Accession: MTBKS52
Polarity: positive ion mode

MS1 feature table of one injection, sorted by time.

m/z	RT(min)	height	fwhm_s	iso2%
596.604	15.47	5.3e1	6	-
186.977	15.47	4.4e1	26	-
672.620	15.47	3.7e1	6	-
637.635	15.47	3.3e1	3	-
730.712	15.47	1.6e1	4	-
620.601	15.48	7.7e1	21	-
586.522	15.48	5.3e1	23	-
551.527	15.48	4.8e1	5	-
652.655	15.48	4.4e1	7	-
529.242	15.48	4.2e1	7	-
619.592	15.48	3.9e1	8	-
555.548	15.48	3.7e1	12	-
647.613	15.48	2.7e1	12	-
338.334	15.48	1.8e1	3	-
705.703	15.48	1.5e1	5	-
662.645	15.48	5.1e1	6	-
525.506	15.48	4.6e1	14	-
514.529	15.48	2.7e1	6	-
143.063	15.48	2.3e1	12	-
606.581	15.49	7.8e1	20	-
568.573	15.49	5.6e1	3	-
223.984	15.49	4.3e1	3	-
480.450	15.49	3.7e1	5	-
614.544	15.49	3.7e1	8	-
547.493	15.49	3.6e1	11	-
146.979	15.49	3.1e1	12	-
114.015	15.49	2.8e1	7	-
698.640	15.49	2.4e1	4	-
341.255	15.49	1.7e1	5	-
676.665	15.50	4.6e1	6	-
143.068	15.50	2.5e1	4	-
507.461	15.50	2.5e1	5	-
640.663	15.50	2.5e1	5	-
114.012	15.50	1.8e1	4	-
746.730	15.50	1.7e1	9	-
440.411	15.50	1.4e1	3	-
542.545	15.51	3.4e1	4	-
631.596	15.51	3.1e1	5	-
466.426	15.51	2.7e1	4	-
453.780	15.51	2.4e1	4	-
452.416	15.51	2.0e1	7	-
105.952	15.51	1.2e1	5	-
650.630	15.52	5.2e1	5	-
605.564	15.52	3.8e1	7	-
692.703	15.52	3.4e1	4	-
690.662	15.52	3.3e1	7	-
456.449	15.52	2.1e1	10	-
510.488	15.53	8.0e1	22	-
518.463	15.53	3.8e1	24	-
509.474	15.53	3.2e1	6	-
495.461	15.53	2.5e1	13	-
165.986	15.53	2.2e1	5	-
575.522	15.53	4.2e1	5	-
626.557	15.53	2.9e1	4	-
742.700	15.53	1.5e1	4	-
101.959	15.53	1.3e1	4	-
600.542	15.54	4.6e1	12	-
526.522	15.55	6.8e1	24	-
508.483	15.55	6.8e1	3	-
520.475	15.55	6.1e1	14	-
553.539	15.55	5.4e1	16	-
542.555	15.55	3.8e1	5	-
589.541	15.55	3.5e1	10	-
528.532	15.55	3.2e1	9	-
529.250	15.55	3.0e1	2	-
470.463	15.55	2.7e1	7	-
499.497	15.55	2.3e1	4	-
468.448	15.55	2.1e1	3	-
505.243	15.55	1.7e1	4	-
534.491	15.56	7.7e1	17	-
582.574	15.56	6.3e1	2	-
577.540	15.56	5.0e1	6	-
649.637	15.56	4.9e1	4	-
555.547	15.56	3.8e1	3	-
138.974	15.56	2.7e1	5	-
643.587	15.56	2.1e1	4	-
666.671	15.57	4.7e1	4	-
609.604	15.57	4.0e1	4	-
449.355	15.57	2.1e1	2	-
574.517	15.58	7.4e1	9	-
512.508	15.58	5.9e1	4	-
678.667	15.58	4.6e1	4	-
572.501	15.58	4.5e1	10	-
605.577	15.58	4.3e1	7	-
514.513	15.58	3.0e1	5	-
647.624	15.58	2.6e1	4	-
640.560	15.58	2.6e1	6	-
703.670	15.58	2.0e1	3	-
632.603	15.59	6.7e1	4	-
482.458	15.59	3.9e1	4	-
470.469	15.59	2.9e1	12	-
413.267	15.59	2.7e1	4	-
674.643	15.59	5.3e1	16	-
567.561	15.59	5.2e1	4	-
529.245	15.59	4.5e1	5	-
663.655	15.59	3.7e1	8	-
243.884	15.59	3.7e1	12	-
526.517	15.60	7.3e1	5	-
141.981	15.60	7.2e1	7	-
582.585	15.60	6.6e1	3	-
642.588	15.60	4.8e1	9	-
659.603	15.60	3.2e1	6	-
530.460	15.60	2.8e1	6	-
671.636	15.60	2.0e1	4	-
341.261	15.60	1.4e1	4	-
560.513	15.61	7.0e1	14	-
508.472	15.61	6.7e1	6	-
561.501	15.61	4.0e1	6	-
711.626	15.61	1.4e1	4	-
709.738	15.61	1.3e1	6	-
532.473	15.62	5.0e1	12	-
621.603	15.62	4.9e1	17	-
541.535	15.62	4.4e1	8	-
591.552	15.62	4.3e1	3	-
537.503	15.62	3.9e1	7	-
702.665	15.62	3.1e1	7	-
138.975	15.62	2.7e1	4	-
643.569	15.62	2.7e1	6	-
100.956	15.62	1.8e1	7	-
636.628	15.63	7.4e1	13	-
603.562	15.63	4.8e1	6	-
589.540	15.63	4.1e1	4	-
670.610	15.63	3.2e1	4	-
544.480	15.63	3.2e1	3	-
579.559	15.64	5.3e1	10	-
581.570	15.64	5.2e1	13	-
600.530	15.64	4.8e1	8	-
601.536	15.64	3.4e1	6	-
113.013	15.64	5.1e1	17	-
686.629	15.64	4.6e1	9	-
619.583	15.64	4.3e1	8	-
541.544	15.64	4.0e1	5	-
542.548	15.64	3.7e1	7	-
226.946	15.64	3.3e1	5	-
611.617	15.64	2.8e1	5	-
573.504	15.64	2.7e1	6	-
706.708	15.64	2.6e1	3	-
612.619	15.64	2.5e1	6	-
165.986	15.64	2.2e1	10	-
140.989	15.65	6.3e1	6	-
494.461	15.65	5.6e1	7	-
468.449	15.65	2.8e1	3	-
243.877	15.65	2.6e1	4	-
101.961	15.65	1.5e1	6	-
528.540	15.66	2.9e1	4	-
673.634	15.66	2.5e1	7	-
339.338	15.67	6.7e1	6	-
623.616	15.67	5.0e1	9	-
698.644	15.67	2.4e1	3	-
485.474	15.67	1.4e1	5	-
560.506	15.68	7.5e1	26	-
555.548	15.68	4.0e1	5	-
142.988	15.68	3.3e1	3	-
680.685	15.68	3.0e1	4	-
509.483	15.68	2.9e1	3	-
408.319	15.68	2.3e1	5	-
498.496	15.69	5.7e1	8	-
593.574	15.69	5.4e1	4	-
581.577	15.69	4.9e1	9	-
625.634	15.69	3.5e1	4	-
514.518	15.69	2.9e1	4	-
659.620	15.69	2.8e1	3	-
507.460	15.69	2.5e1	7	-
452.413	15.69	2.1e1	9	-
516.453	15.69	2.0e1	4	-
715.677	15.69	1.8e1	6	-
102.089	15.69	1.6e1	3	-
430.426	15.69	1.6e1	6	-
393.291	15.69	1.3e1	4	-
647.618	15.70	4.2e1	6	-
645.604	15.70	3.8e1	18	-
706.696	15.70	3.3e1	7	-
670.621	15.70	3.2e1	9	-
653.657	15.70	3.1e1	4	-
665.661	15.70	2.8e1	5	-
384.338	15.70	7.3e1	9	-
676.660	15.70	5.5e1	10	-
607.584	15.70	4.8e1	10	-
589.547	15.70	3.8e1	3	-
663.653	15.70	3.4e1	12	-
557.584	15.70	2.3e1	4	-
529.230	15.70	2.3e1	3	-
710.640	15.70	2.2e1	5	-
165.992	15.70	1.7e1	4	-
631.596	15.71	3.6e1	3	-
498.487	15.72	5.4e1	5	-
558.487	15.72	3.4e1	4	-
661.636	15.72	2.8e1	5	-
591.563	15.73	5.0e1	7	-
146.976	15.73	4.5e1	4	-
511.493	15.73	3.2e1	6	-
533.473	15.73	3.0e1	5	-
615.544	15.73	2.9e1	7	-
639.652	15.73	2.9e1	8	-
223.987	15.73	2.7e1	4	-
478.434	15.73	2.2e1	6	-
306.886	15.73	1.3e1	6	-
602.546	15.74	7.6e1	7	-
574.525	15.74	7.2e1	4	-
610.611	15.74	6.7e1	13	-
546.491	15.74	5.4e1	5	-
658.611	15.74	5.2e1	18	-
494.461	15.74	5.0e1	5	-
112.516	15.74	4.1e1	14	-
143.065	15.74	3.8e1	14	-
544.471	15.74	3.3e1	6	-
627.560	15.74	2.7e1	4	-
138.975	15.74	1.8e1	8	-
662.642	15.75	6.9e1	15	-
581.564	15.75	5.8e1	10	-
555.560	15.75	4.3e1	7	-
597.601	15.75	3.3e1	4	-
561.511	15.75	3.0e1	8	-
626.648	15.75	1.9e1	3	-
685.613	15.75	1.6e1	6	-
483.468	15.75	1.2e1	3	-
593.571	15.75	6.6e1	4	-
541.545	15.75	4.5e1	5	-
521.483	15.75	2.6e1	8	-
115.963	15.75	2.4e1	14	-
708.689	15.75	2.3e1	4	-
585.501	15.75	2.2e1	4	-
499.500	15.75	2.2e1	5	-
688.659	15.76	4.9e1	8	-
718.689	15.76	2.8e1	3	-
624.624	15.77	7.0e1	19	-
510.498	15.77	6.5e1	6	-
630.576	15.77	6.3e1	4	-
512.505	15.77	6.2e1	14	-
572.504	15.77	5.5e1	6	-
589.539	15.77	4.6e1	9	-
223.980	15.77	3.1e1	7	-
486.500	15.77	1.8e1	9	-
717.691	15.77	1.7e1	7	-
616.561	15.78	7.9e1	12	-
532.474	15.78	4.6e1	11	-
611.604	15.78	3.9e1	5	-
528.534	15.78	3.8e1	7	-
643.579	15.78	3.2e1	7	-
702.669	15.78	3.1e1	6	-
541.533	15.78	3.0e1	5	-
142.987	15.78	2.1e1	4	-
508.270	15.78	1.8e1	8	-
683.605	15.78	1.7e1	6	-
593.560	15.79	7.4e1	7	-
539.522	15.79	5.4e1	18	-
645.595	15.79	3.7e1	9	-
101.507	15.79	1.7e1	7	-
574.517	15.80	7.4e1	4	-
660.623	15.80	6.4e1	20	-
553.539	15.80	5.0e1	6	-
396.220	15.80	4.6e1	5	-
575.514	15.80	4.5e1	7	-
480.434	15.80	4.5e1	8	-
656.591	15.80	4.1e1	6	-
631.578	15.80	4.1e1	5	-
601.534	15.80	3.6e1	4	-
484.472	15.80	3.6e1	6	-
712.648	15.80	3.1e1	8	-
504.447	15.80	3.1e1	5	-
677.659	15.80	2.7e1	3	-
492.449	15.80	2.4e1	6	-
369.280	15.80	1.4e1	6	-
650.643	15.81	6.9e1	21	-
520.477	15.81	6.0e1	3	-
587.508	15.81	3.4e1	3	-
243.880	15.81	3.0e1	8	-
466.419	15.81	2.8e1	7	-
698.643	15.81	2.5e1	3	-
397.208	15.81	7.6e1	5	-
637.625	15.81	5.0e1	3	-
500.504	15.81	2.4e1	3	-
674.648	15.82	5.7e1	5	-
633.600	15.82	5.3e1	7	-
595.584	15.82	5.3e1	12	-
624.637	15.82	5.2e1	5	-
702.683	15.82	3.8e1	3	-
732.697	15.82	1.9e1	4	-
284.909	15.82	1.3e1	4	-
632.592	15.83	7.9e1	4	-
534.496	15.83	7.5e1	6	-
514.525	15.83	2.9e1	8	-
682.621	15.83	2.7e1	5	-
143.068	15.83	2.5e1	4	-
507.466	15.83	1.6e1	5	-
567.558	15.84	6.4e1	9	-
676.650	15.84	5.7e1	4	-
494.454	15.84	5.3e1	4	-
628.564	15.84	5.0e1	5	-
603.556	15.84	5.0e1	5	-
556.563	15.84	4.2e1	14	-
647.595	15.84	3.3e1	5	-
687.643	15.84	3.0e1	6	-
510.491	15.85	7.3e1	11	-
674.636	15.85	6.6e1	6	-
546.496	15.85	6.0e1	9	-
591.558	15.85	5.7e1	14	-
690.681	15.85	3.7e1	4	-
505.454	15.85	1.6e1	4	-
454.428	15.85	1.5e1	7	-
630.586	15.86	7.3e1	13	-
651.640	15.86	5.1e1	17	-
535.496	15.86	4.4e1	17	-
182.960	15.86	3.6e1	5	-
143.062	15.86	2.6e1	5	-
110.015	15.86	1.9e1	22	-
478.437	15.86	1.6e1	4	-
617.569	15.86	4.9e1	11	-
595.594	15.86	4.9e1	4	-
686.640	15.86	4.8e1	13	-
673.636	15.86	3.4e1	9	-
497.481	15.86	2.3e1	5	-
165.987	15.86	2.0e1	4	-
529.246	15.86	1.8e1	4	-
646.613	15.87	7.7e1	31	-
526.526	15.87	6.7e1	3	-
143.958	15.87	6.5e1	10	-
638.634	15.87	6.4e1	5	-
706.696	15.87	4.7e1	5	-
728.693	15.87	2.2e1	9	-
701.670	15.87	2.0e1	3	-
512.512	15.88	6.6e1	6	-
102.088	15.88	1.4e1	5	-
610.607	15.89	7.5e1	6	-
586.530	15.89	5.2e1	7	-
583.590	15.89	4.2e1	5	-
677.662	15.89	3.6e1	4	-
615.548	15.89	3.6e1	5	-
112.513	15.89	2.7e1	10	-
571.588	15.89	1.7e1	5	-
656.585	15.90	4.5e1	7	-
561.503	15.90	4.0e1	6	-
506.465	15.90	3.6e1	6	-
518.457	15.90	3.2e1	11	-
691.679	15.90	3.0e1	5	-
685.625	15.90	2.5e1	10	-
687.631	15.90	2.3e1	4	-
566.898	15.90	1.6e1	3	-
574.524	15.91	7.0e1	13	-
607.579	15.91	6.2e1	11	-
551.524	15.91	6.1e1	35	-
639.646	15.91	3.7e1	3	-
484.480	15.91	3.3e1	3	-
430.905	15.91	2.9e1	6	-
765.448	15.91	1.8e1	7	-
575.379	15.91	1.6e1	5	-
579.550	15.92	6.0e1	5	-
338.337	15.92	5.5e1	6	-
563.523	15.92	4.9e1	14	-
558.490	15.92	3.8e1	6	-
730.694	15.92	3.0e1	14	-
513.495	15.92	2.9e1	6	-
657.602	15.92	2.0e1	4	-
456.459	15.92	1.5e1	5	-
614.557	15.92	5.6e1	11	-
537.502	15.92	4.2e1	9	-
720.696	15.92	2.7e1	7	-
533.477	15.92	2.1e1	5	-
699.636	15.92	1.8e1	3	-
441.318	15.93	5.7e1	7	-
676.650	15.93	5.6e1	6	-
631.577	15.93	4.3e1	4	-
140.994	15.93	4.2e1	9	-
647.616	15.93	4.1e1	5	-
470.459	15.93	2.9e1	5	-
598.509	15.93	2.6e1	4	-
526.517	15.94	7.1e1	22	-
577.545	15.94	5.7e1	14	-
692.691	15.94	4.8e1	12	-
635.612	15.94	4.4e1	5	-
665.673	15.94	2.8e1	3	-
339.331	15.94	2.6e1	4	-
142.989	15.94	2.4e1	7	-
679.664	15.94	2.3e1	4	-
742.708	15.94	1.7e1	4	-
733.685	15.94	1.3e1	5	-
522.486	15.95	6.7e1	3	-
553.533	15.95	6.0e1	6	-
704.680	15.95	3.8e1	4	-
146.978	15.95	3.6e1	27	-
547.492	15.95	3.1e1	4	-
103.956	15.95	2.6e1	14	-
738.693	15.95	1.5e1	5	-
596.592	15.96	7.9e1	7	-
662.647	15.96	7.2e1	10	-
640.561	15.96	3.6e1	3	-
714.672	15.96	3.1e1	5	-
499.490	15.96	2.0e1	4	-
655.591	15.96	1.9e1	4	-
579.556	15.97	6.8e1	25	-
595.587	15.97	5.8e1	12	-
642.579	15.97	5.0e1	3	-
617.559	15.97	4.7e1	6	-
686.647	15.97	4.7e1	3	-
523.489	15.97	4.2e1	9	-
645.596	15.97	3.7e1	4	-
573.514	15.97	2.5e1	5	-
660.621	15.97	6.6e1	4	-
512.504	15.97	6.4e1	14	-
678.666	15.97	5.4e1	4	-
